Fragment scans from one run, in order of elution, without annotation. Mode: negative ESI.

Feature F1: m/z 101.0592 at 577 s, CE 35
56.9943 = 9999; 60.9916 = 5649; 101.0591 = 9882

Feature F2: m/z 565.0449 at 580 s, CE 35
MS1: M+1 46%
78.9574 = 9999; 96.9679 = 5595; 111.0184 = 1196; 138.9784 = 610; 150.9783 = 744
158.9238 = 2060; 192.9892 = 485; 210.9997 = 1406; 241.0106 = 1931; 272.9559 = 2073
280.0217 = 1111; 305.0157 = 580; 320.9756 = 713; 323.0273 = 5507; 384.9830 = 962

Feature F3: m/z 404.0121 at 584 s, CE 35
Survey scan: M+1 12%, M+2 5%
78.9574 = 1294; 79.9556 = 573; 106.9792 = 445; 124.0057 = 9999; 152.0007 = 9355
158.9238 = 1222; 195.9906 = 1260

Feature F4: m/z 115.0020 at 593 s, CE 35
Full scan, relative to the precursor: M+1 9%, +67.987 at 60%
68.9941 = 1214; 71.0123 = 9999; 71.0488 = 648; 115.0022 = 1064

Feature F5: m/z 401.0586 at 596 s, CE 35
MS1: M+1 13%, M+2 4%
58.0283 = 678; 96.0074 = 5346; 96.9584 = 1528; 128.0336 = 9999; 146.0442 = 2654
155.0447 = 1623; 182.0442 = 2807; 226.0345 = 1167; 285.0717 = 1974

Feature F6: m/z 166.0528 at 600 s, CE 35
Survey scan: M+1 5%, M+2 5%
68.9942 = 1756; 79.9557 = 3381; 80.9637 = 262; 166.0527 = 9999

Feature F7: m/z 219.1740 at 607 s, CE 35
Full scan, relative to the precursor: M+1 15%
219.0805 = 107; 219.1289 = 110; 219.1742 = 9999; 219.2552 = 96

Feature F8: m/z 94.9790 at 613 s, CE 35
76.9684 = 9999; 94.9789 = 6655

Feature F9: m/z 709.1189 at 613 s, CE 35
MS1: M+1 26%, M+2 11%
74.0231 = 1294; 86.0232 = 760; 96.9584 = 2798; 99.0548 = 610; 128.0336 = 6957
143.0444 = 9711; 146.0443 = 1126; 153.0652 = 860; 160.0058 = 3632; 167.0447 = 660
169.0602 = 525; 175.0168 = 652; 177.0322 = 1548; 179.0446 = 3098; 185.0552 = 721
197.0554 = 1069; 210.0870 = 3425; 228.0986 = 410; 254.0770 = 5537; 272.0876 = 9140
288.0650 = 1809; 304.0600 = 1794; 306.0752 = 9999

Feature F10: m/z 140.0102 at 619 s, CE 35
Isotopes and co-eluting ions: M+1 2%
74.9923 = 606; 78.9575 = 9999; 140.0097 = 723

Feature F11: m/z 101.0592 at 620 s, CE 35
56.9943 = 9999; 60.9916 = 5390; 99.0412 = 496; 101.0591 = 7392

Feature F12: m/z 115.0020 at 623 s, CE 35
68.9942 = 910; 71.0123 = 9999; 71.0487 = 831; 115.0020 = 1255

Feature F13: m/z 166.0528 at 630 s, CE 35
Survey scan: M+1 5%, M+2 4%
68.9942 = 1379; 78.9575 = 829; 79.9557 = 3432; 80.9636 = 295; 122.9662 = 155
166.0527 = 9999

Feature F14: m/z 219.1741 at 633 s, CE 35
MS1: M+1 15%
96.9583 = 148; 98.9544 = 74; 219.1742 = 9999

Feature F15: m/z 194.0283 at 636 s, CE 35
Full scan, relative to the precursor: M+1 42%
59.0398 = 554; 86.0312 = 873; 87.0071 = 555; 87.0346 = 4270; 88.0105 = 4250
88.0380 = 1210; 89.0139 = 3767; 90.0174 = 745; 96.9585 = 3610; 96.9679 = 1048
113.0139 = 8979; 114.0172 = 9999; 115.0205 = 733; 131.0242 = 539; 132.0278 = 669
194.0282 = 1201

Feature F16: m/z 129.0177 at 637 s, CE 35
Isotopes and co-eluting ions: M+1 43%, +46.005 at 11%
58.9924 = 3584; 68.9942 = 3315; 85.0279 = 9999; 86.0313 = 2248; 129.0169 = 743

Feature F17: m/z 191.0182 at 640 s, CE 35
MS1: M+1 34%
85.0279 = 3195; 87.0072 = 4956; 111.0072 = 9999; 112.0106 = 1564; 129.0178 = 593
191.0185 = 523

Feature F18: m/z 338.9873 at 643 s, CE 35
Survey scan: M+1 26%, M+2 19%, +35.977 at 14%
72.9782 = 421; 78.9575 = 4553; 96.9680 = 5185; 158.9241 = 769; 164.1124 = 531
176.9343 = 718; 232.0370 = 418; 241.0108 = 9999; 260.3171 = 543; 281.9680 = 511
315.3793 = 501

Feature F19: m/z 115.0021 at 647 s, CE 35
59.0123 = 576; 68.9941 = 1538; 71.0122 = 9999; 71.0484 = 787; 115.0018 = 893

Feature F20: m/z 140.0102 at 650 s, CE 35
68.0125 = 787; 74.9922 = 2281; 78.9574 = 9999; 140.0100 = 644

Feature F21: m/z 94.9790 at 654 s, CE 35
76.9684 = 9999; 94.9790 = 6684

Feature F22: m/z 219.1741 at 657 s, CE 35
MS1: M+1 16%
78.9572 = 63; 219.1742 = 9999

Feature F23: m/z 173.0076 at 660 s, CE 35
85.0279 = 4587; 86.0312 = 530; 111.0072 = 3122; 129.0175 = 667; 154.9460 = 9999
154.9583 = 1348; 155.9452 = 726

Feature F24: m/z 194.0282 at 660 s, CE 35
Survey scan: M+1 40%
86.0313 = 867; 87.0072 = 485; 87.0346 = 3999; 88.0105 = 3991; 88.0380 = 1114
89.0139 = 3401; 90.0174 = 691; 96.9680 = 1150; 113.0139 = 7929; 114.0172 = 9999
115.0206 = 851; 131.0244 = 456; 132.0276 = 510; 194.0282 = 1032

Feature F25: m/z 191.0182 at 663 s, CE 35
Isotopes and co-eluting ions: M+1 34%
85.0279 = 3191; 86.0314 = 408; 87.0072 = 4567; 111.0072 = 9999; 112.0105 = 1505
129.0175 = 711; 191.0183 = 716

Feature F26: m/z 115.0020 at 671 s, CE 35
68.9941 = 1150; 71.0123 = 9999; 71.0487 = 1305; 115.0023 = 961

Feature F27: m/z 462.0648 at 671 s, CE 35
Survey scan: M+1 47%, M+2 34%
78.9574 = 9999; 96.9680 = 9813; 134.0455 = 3713; 138.9789 = 550; 150.9782 = 435
192.9891 = 431; 206.0668 = 409; 211.0002 = 532; 232.0463 = 431; 250.0566 = 1090
266.0888 = 757; 346.0558 = 632

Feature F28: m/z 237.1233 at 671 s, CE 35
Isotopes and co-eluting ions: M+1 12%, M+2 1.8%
53.9564 = 180; 59.0125 = 165; 61.9871 = 267; 78.9574 = 776; 94.9791 = 207
96.9681 = 309; 105.8881 = 197; 111.8458 = 189; 131.0812 = 264; 158.8920 = 274
159.8924 = 485; 166.0523 = 2365; 193.1330 = 1360; 218.9106 = 425; 237.1232 = 9999

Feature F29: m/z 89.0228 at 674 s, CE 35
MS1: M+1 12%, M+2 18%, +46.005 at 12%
60.9915 = 367; 67.0708 = 261; 73.0099 = 343; 89.0228 = 9999

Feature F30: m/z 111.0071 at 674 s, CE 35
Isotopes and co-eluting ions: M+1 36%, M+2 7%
67.0174 = 3869; 67.9202 = 1194; 83.0124 = 1284; 111.0071 = 9999

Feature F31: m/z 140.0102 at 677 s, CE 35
74.9922 = 5292; 78.9575 = 9999

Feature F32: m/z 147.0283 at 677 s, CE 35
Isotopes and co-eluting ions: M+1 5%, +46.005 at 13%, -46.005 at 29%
57.0332 = 1877; 59.0124 = 5595; 72.9912 = 1817; 75.0070 = 3586; 85.0280 = 5605
87.0073 = 6830; 103.0023 = 2807; 103.0385 = 1933; 129.0176 = 4567; 147.0280 = 9999

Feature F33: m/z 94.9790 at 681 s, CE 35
76.9684 = 9999; 94.9789 = 6288

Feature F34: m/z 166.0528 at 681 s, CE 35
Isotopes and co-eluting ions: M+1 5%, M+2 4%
68.9942 = 1138; 79.9557 = 3589; 80.9635 = 300; 122.9659 = 417; 140.9764 = 226
166.0527 = 9999

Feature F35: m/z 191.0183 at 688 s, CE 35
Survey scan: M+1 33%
85.0279 = 3349; 86.0312 = 459; 87.0072 = 4643; 88.0106 = 493; 111.0072 = 9999
112.0106 = 1789; 129.0177 = 1021; 173.0075 = 406; 191.0181 = 618

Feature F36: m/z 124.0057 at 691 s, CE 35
79.9557 = 3679; 124.0057 = 9999

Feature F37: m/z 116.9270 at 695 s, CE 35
60.9916 = 516; 72.9682 = 217; 73.0280 = 417; 74.9922 = 91; 99.9242 = 1920
116.9269 = 9999

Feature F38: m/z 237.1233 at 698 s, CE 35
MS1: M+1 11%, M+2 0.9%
61.9867 = 603; 61.9897 = 185; 64.9345 = 184; 78.9574 = 818; 104.0166 = 176
115.0025 = 188; 116.9270 = 364; 120.9949 = 258; 126.8642 = 250; 129.1597 = 176
158.8924 = 226; 159.8918 = 395; 166.0524 = 1813; 166.9899 = 182; 183.1689 = 194
193.1325 = 1290; 200.8977 = 290; 218.9099 = 607; 219.8601 = 218; 237.1231 = 9999

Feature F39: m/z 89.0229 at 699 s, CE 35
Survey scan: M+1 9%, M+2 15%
59.0124 = 316; 60.9917 = 305; 71.0123 = 296; 73.0098 = 433; 89.0228 = 9999

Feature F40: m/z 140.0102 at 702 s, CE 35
73.0278 = 599; 74.9922 = 8534; 78.9574 = 9999; 140.0103 = 455

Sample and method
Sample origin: Mus musculus
Mass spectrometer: Thermo Q Exactive Orbitrap
Study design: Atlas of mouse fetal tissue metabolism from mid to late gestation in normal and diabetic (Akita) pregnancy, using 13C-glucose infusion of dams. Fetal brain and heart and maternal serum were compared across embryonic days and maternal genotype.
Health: normal pregnancy (euglycemic)
Treatment: 13C-glucose infusion of dam for 3 hours
Time: embryonic day 15
Material: fetal brain
Genotype: wild type dam
Data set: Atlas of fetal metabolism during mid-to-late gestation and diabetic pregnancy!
